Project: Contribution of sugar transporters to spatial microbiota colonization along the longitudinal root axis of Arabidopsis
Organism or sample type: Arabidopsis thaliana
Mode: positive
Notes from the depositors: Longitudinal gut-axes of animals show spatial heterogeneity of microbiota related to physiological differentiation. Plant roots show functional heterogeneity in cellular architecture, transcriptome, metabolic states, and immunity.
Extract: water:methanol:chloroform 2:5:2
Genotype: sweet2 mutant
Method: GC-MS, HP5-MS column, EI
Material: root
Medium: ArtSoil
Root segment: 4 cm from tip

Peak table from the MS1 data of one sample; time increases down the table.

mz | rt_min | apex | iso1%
230.1 | 14.53 | 1.9e3 | -
174.0 | 14.53 | 1.8e3 | -
244.0 | 14.53 | 1.7e3 | -
214.0 | 14.53 | 1.3e3 | -
350.1 | 14.53 | 1.2e3 | -
117.0 | 14.53 | 8.1e3 | -
204.1 | 14.53 | 7.8e3 | -
129.0 | 14.53 | 6.3e3 | -
172.1 | 14.53 | 5.8e3 | -
89.0 | 14.53 | 5.1e3 | -
335.2 | 14.53 | 4.9e3 | 34
201.1 | 14.53 | 4.9e3 | -
263.1 | 14.53 | 4.8e3 | 28
202.1 | 14.53 | 3.3e3 | -
190.0 | 14.53 | 3.2e3 | -
262.1 | 14.53 | 2.1e3 | -
177.0 | 14.53 | 1.9e3 | -
334.1 | 14.53 | 1.9e3 | -
203.0 | 14.53 | 1.9e3 | -
119.0 | 14.53 | 1.8e3 | -
256.0 | 14.53 | 1.8e3 | -
102.0 | 14.53 | 1.7e3 | -
191.0 | 14.54 | 7.3e3 | 23
173.1 | 14.54 | 6.4e3 | -
291.1 | 14.54 | 3.6e3 | -
231.1 | 14.54 | 3.2e3 | -
175.0 | 14.54 | 3.0e3 | -
206.1 | 14.54 | 3.0e3 | -
163.0 | 14.54 | 2.6e3 | 17
84.0 | 14.54 | 2.5e3 | -
232.0 | 14.54 | 1.6e3 | -
276.1 | 14.54 | 1.5e3 | -
330.0 | 14.54 | 1.5e3 | -
145.0 | 14.54 | 1.3e3 | -
302.1 | 14.54 | 1.2e3 | -
215.0 | 14.54 | 1.2e3 | -
319.1 | 14.54 | 1.1e3 | -
114.0 | 14.54 | 2.0e3 | -
143.0 | 14.54 | 1.9e3 | -
333.1 | 14.54 | 1.4e3 | -
235.0 | 14.54 | 1.2e3 | -
318.0 | 14.54 | 1.1e3 | -
228.0 | 14.57 | 2.0e3 | -
247.1 | 14.58 | 5.7e3 | 29
301.0 | 14.58 | 1.2e3 | -
155.0 | 14.58 | 1.1e3 | -
275.1 | 14.59 | 8.4e3 | -
292.1 | 14.59 | 6.3e3 | -
157.0 | 14.59 | 5.9e3 | -
365.1 | 14.59 | 3.3e3 | -
220.1 | 14.59 | 3.0e3 | -
306.1 | 14.59 | 2.7e3 | -
293.1 | 14.59 | 2.2e3 | -
435.1 | 14.59 | 1.6e3 | 33
230.0 | 14.59 | 1.6e3 | -
345.1 | 14.59 | 1.5e3 | -
361.1 | 14.59 | 1.2e3 | -
261.1 | 14.59 | 9.0e3 | -
129.0 | 14.59 | 6.0e3 | -
359.1 | 14.59 | 1.8e3 | 31
375.0 | 14.59 | 1.2e3 | -
233.0 | 14.59 | 1.2e3 | -
294.0 | 14.59 | 1.2e3 | -
146.1 | 14.59 | 6.1e3 | -
305.1 | 14.59 | 6.0e3 | -
334.1 | 14.59 | 4.2e3 | -
356.1 | 14.59 | 4.0e3 | -
335.1 | 14.59 | 3.5e3 | -
276.1 | 14.59 | 3.2e3 | -
143.0 | 14.59 | 3.0e3 | -
135.0 | 14.59 | 2.3e3 | -
158.0 | 14.59 | 2.0e3 | -
271.0 | 14.59 | 1.3e3 | -
260.0 | 14.59 | 1.3e3 | -
144.0 | 14.59 | 1.1e3 | -
466.1 | 14.59 | 1.1e3 | -
171.1 | 14.60 | 7.2e3 | -
316.1 | 14.60 | 7.1e3 | -
245.1 | 14.60 | 4.9e3 | -
130.0 | 14.60 | 4.8e3 | -
190.1 | 14.60 | 4.7e3 | -
244.0 | 14.60 | 4.5e3 | -
101.0 | 14.60 | 3.3e3 | -
116.0 | 14.60 | 3.3e3 | -
174.0 | 14.60 | 3.1e3 | -
132.0 | 14.60 | 3.0e3 | -
159.0 | 14.60 | 2.8e3 | -
203.1 | 14.60 | 2.7e3 | -
303.1 | 14.60 | 2.6e3 | -
259.1 | 14.60 | 2.4e3 | -
358.1 | 14.60 | 2.4e3 | -
115.0 | 14.60 | 2.3e3 | -
102.0 | 14.60 | 2.2e3 | -
246.1 | 14.60 | 2.1e3 | -
288.0 | 14.60 | 1.7e3 | -
289.1 | 14.60 | 1.6e3 | -
86.0 | 14.60 | 1.6e3 | -
304.1 | 14.60 | 1.4e3 | -
257.0 | 14.60 | 1.3e3 | -
156.0 | 14.60 | 1.3e3 | -
